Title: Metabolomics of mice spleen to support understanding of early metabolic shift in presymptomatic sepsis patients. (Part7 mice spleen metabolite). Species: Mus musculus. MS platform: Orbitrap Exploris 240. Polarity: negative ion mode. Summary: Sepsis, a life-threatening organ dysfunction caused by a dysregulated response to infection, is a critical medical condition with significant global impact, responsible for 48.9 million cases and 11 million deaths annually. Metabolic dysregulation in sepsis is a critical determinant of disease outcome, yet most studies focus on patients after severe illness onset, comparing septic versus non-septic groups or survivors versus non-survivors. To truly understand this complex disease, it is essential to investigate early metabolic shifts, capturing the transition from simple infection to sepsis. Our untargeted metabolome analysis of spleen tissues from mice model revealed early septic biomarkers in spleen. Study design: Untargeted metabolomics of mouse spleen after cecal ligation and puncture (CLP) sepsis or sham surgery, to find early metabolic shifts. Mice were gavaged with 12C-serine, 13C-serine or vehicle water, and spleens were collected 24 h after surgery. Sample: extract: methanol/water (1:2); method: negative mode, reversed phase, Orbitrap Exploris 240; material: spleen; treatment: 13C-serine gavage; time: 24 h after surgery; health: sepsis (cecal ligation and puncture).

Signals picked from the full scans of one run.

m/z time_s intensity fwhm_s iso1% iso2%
385.021 289 8.3e4 3 - -
886.465 290 3.6e5 3 103 -
244.130 290 2.4e5 3 14 -
831.422 290 1.9e5 3 43 -
128.878 290 1.4e5 23 - -
326.830 290 8.8e4 14 - -
373.209 290 8.2e4 3 - -
286.189 290 7.6e4 3 - -
215.868 290 3.7e5 11 - -
125.873 290 3.5e5 11 - -
382.173 290 3.2e5 3 18 -
217.866 290 2.3e5 14 - -
127.870 290 2.1e5 11 - -
137.899 290 2.0e5 20 - -
229.874 290 1.8e5 20 - -
197.902 290 1.5e5 19 - -
219.845 290 1.3e5 14 - -
187.861 290 1.2e5 17 - -
207.837 290 1.1e5 7 - -
402.236 290 1.0e5 3 - -
307.856 290 1.0e5 23 - -
248.887 290 7.3e4 19 - -
123.902 290 7.1e4 16 - -
189.858 290 6.9e4 15 - -
153.900 290 6.0e4 13 - -
205.840 291 1.0e5 11 - -
628.270 291 9.0e4 3 - -
277.086 292 4.7e5 3 12 -
231.099 292 4.7e5 3 11 -
199.072 292 1.3e5 3 - -
414.247 292 7.8e4 3 - -
408.026 292 6.2e4 3 - -
730.365 292 3.0e5 4 39 9
418.144 292 2.3e5 2 - -
343.199 292 2.2e5 2 - -
258.146 292 1.7e5 3 - -
515.146 292 1.6e5 3 - -
888.444 292 1.2e5 3 - -
561.152 292 1.2e5 3 - -
431.013 292 7.7e4 3 - -
102.949 293 3.2e5 5 - -
393.040 293 1.5e5 3 - -
429.017 293 1.2e5 3 - -
438.211 293 9.5e4 3 - -
403.068 293 8.2e4 3 - -
601.248 294 2.2e5 3 - -
180.900 294 1.9e5 23 - -
302.172 294 1.9e5 3 - -
329.183 294 1.3e5 2 - -
315.168 294 7.6e4 3 - -
231.871 294 6.5e4 19 - -
766.401 294 1.8e5 3 - -
180.973 294 1.3e5 43 - -
221.843 294 9.7e4 13 - -
211.918 294 7.7e4 17 - -
185.845 294 7.7e4 17 - -
247.963 294 6.2e4 12 - -
511.793 294 6.1e4 15 - -
637.343 295 4.6e5 3 28 -
800.441 295 1.6e5 3 76 -
773.454 295 1.5e5 3 - -
357.226 295 1.4e5 3 - -
823.444 295 1.3e5 3 90 -
613.278 295 8.9e4 3 - -
695.349 295 8.6e4 3 - -
361.961 296 4.5e5 3 13 29
487.234 296 3.8e5 3 52 -
358.047 296 2.7e5 3 - -
315.204 296 2.4e5 3 15 -
265.041 296 2.2e5 3 - -
348.018 296 2.1e5 3 - -
351.932 296 2.1e5 3 - -
290.063 296 1.3e5 3 - -
353.929 296 1.3e5 2 - -
359.055 296 1.1e5 3 - -
568.139 296 1.1e5 3 - -
383.995 296 1.1e5 3 - -
333.963 296 7.8e4 3 - -
274.141 296 6.2e4 2 - -
694.315 296 5.0e5 3 28 -
273.073 296 3.9e5 3 - -
89.024 296 3.7e5 21 - -
301.152 296 1.5e5 2 - -
466.279 296 1.2e5 3 - -
639.305 296 1.1e5 2 - -
409.257 296 8.1e4 2 - -
815.429 296 7.7e4 3 75 -
396.026 297 3.4e5 3 19 -
357.251 297 2.4e5 3 - -
385.998 297 2.3e5 2 14 24
359.157 297 1.3e5 3 - -
375.969 297 1.2e5 3 - -
516.268 297 1.0e5 3 - -
377.966 297 7.4e4 3 - -
810.376 297 6.4e4 3 - -
420.225 298 3.4e5 3 - -
136.910 298 2.2e5 25 - -
170.871 298 1.7e5 19 - -
172.868 298 1.1e5 22 - -
387.189 298 8.1e4 3 - -
138.907 298 7.9e4 15 - -
182.897 298 6.1e4 23 - -
695.422 298 2.6e5 3 82 -
718.424 298 1.3e5 3 89 -
908.460 298 8.0e4 3 - -
766.386 299 3.5e5 3 43 11
723.932 299 2.5e5 3 80 -
460.242 299 7.6e4 3 - -
366.215 299 6.8e4 3 - -
746.936 299 6.8e4 3 92 -
382.011 300 4.6e5 3 16 -
258.146 300 4.3e5 3 - -
337.012 300 2.9e5 3 - -
326.984 300 2.7e5 3 - -
371.981 300 2.6e5 3 17 31
528.109 300 2.4e5 2 - -
361.953 300 1.9e5 3 - -
351.081 300 1.6e5 2 - -
251.053 300 1.3e5 3 - -
363.950 300 1.1e5 3 - -
372.139 300 1.1e5 3 - -
353.057 300 7.4e4 3 - -
289.104 300 5.2e5 3 - -
403.256 300 3.0e5 3 - -
502.173 300 2.8e5 3 - -
334.081 300 2.7e5 3 - -
325.989 300 2.5e5 3 - -
338.015 300 2.2e5 3 15 -
327.987 300 2.0e5 3 - -
524.284 300 1.9e5 3 25 -
300.041 300 1.8e5 3 - -
291.021 300 1.7e5 3 - -
288.157 300 1.4e5 4 14 -
301.050 300 1.2e5 3 - -
494.141 300 1.2e5 3 - -
326.997 300 1.2e5 3 - -
317.093 300 8.5e4 3 - -
328.994 300 8.2e4 3 - -
344.052 300 6.2e4 3 - -
280.107 301 3.1e5 3 - -
290.136 301 2.5e5 3 - -
496.241 301 2.1e5 3 - -
386.113 301 1.7e5 3 - -
358.123 301 1.4e5 3 - -
354.176 301 1.0e5 3 - -
282.104 301 9.9e4 2 - -
400.181 301 9.7e4 3 - -
290.012 301 9.1e4 3 - -
329.183 301 7.2e4 3 - -
375.102 301 6.9e4 3 - -
400.232 301 6.5e4 3 - -
439.195 302 3.1e5 3 - -
324.168 302 1.7e5 3 - -
245.096 302 1.4e5 3 - -
338.184 302 8.2e4 3 - -
318.167 302 6.1e4 2 - -
358.047 302 1.5e5 3 - -
385.257 302 1.3e5 3 - -
359.055 302 1.0e5 3 - -
482.187 302 8.7e4 2 - -
345.214 302 7.9e4 3 - -
588.254 303 1.8e5 2 - -
404.170 303 1.5e5 3 - -
270.084 303 1.5e5 3 - -
116.929 303 1.4e5 46 - -
205.035 303 1.4e5 10 - -
135.032 303 1.3e5 3 - -
431.063 303 7.6e4 3 - -
469.206 303 7.5e4 3 - -
431.190 303 6.8e4 3 - -
420.098 303 6.4e4 3 - -
368.194 303 6.3e4 3 - -
237.092 304 4.6e5 3 - -
413.004 304 4.0e5 3 20 17
411.996 304 3.9e5 4 - -
589.074 304 1.7e5 3 - -
335.061 304 1.5e5 3 - -
649.147 304 1.2e5 3 - -
588.066 304 1.1e5 3 - -
326.057 304 1.1e5 3 - -
366.999 304 9.9e4 3 - -
360.071 304 7.0e4 3 - -
512.929 304 6.5e4 3 - -
383.043 304 6.4e4 3 - -
625.049 304 6.2e4 3 - -
391.938 304 3.4e5 4 21 61
401.967 304 2.4e5 4 26 23
427.915 304 6.0e4 3 - -
256.955 305 1.2e5 37 - -
851.512 305 1.1e5 3 37 -
499.253 305 7.9e4 3 - -
343.210 305 7.1e4 3 - -
272.162 306 5.1e5 3 - -
943.979 306 1.8e5 3 92 -
386.155 306 1.7e5 3 - -
400.257 306 1.2e5 3 19 -
679.080 306 9.7e4 3 - -
288.120 306 9.3e4 3 - -
339.838 306 7.6e4 43 - -
102.949 306 3.0e5 4 - -
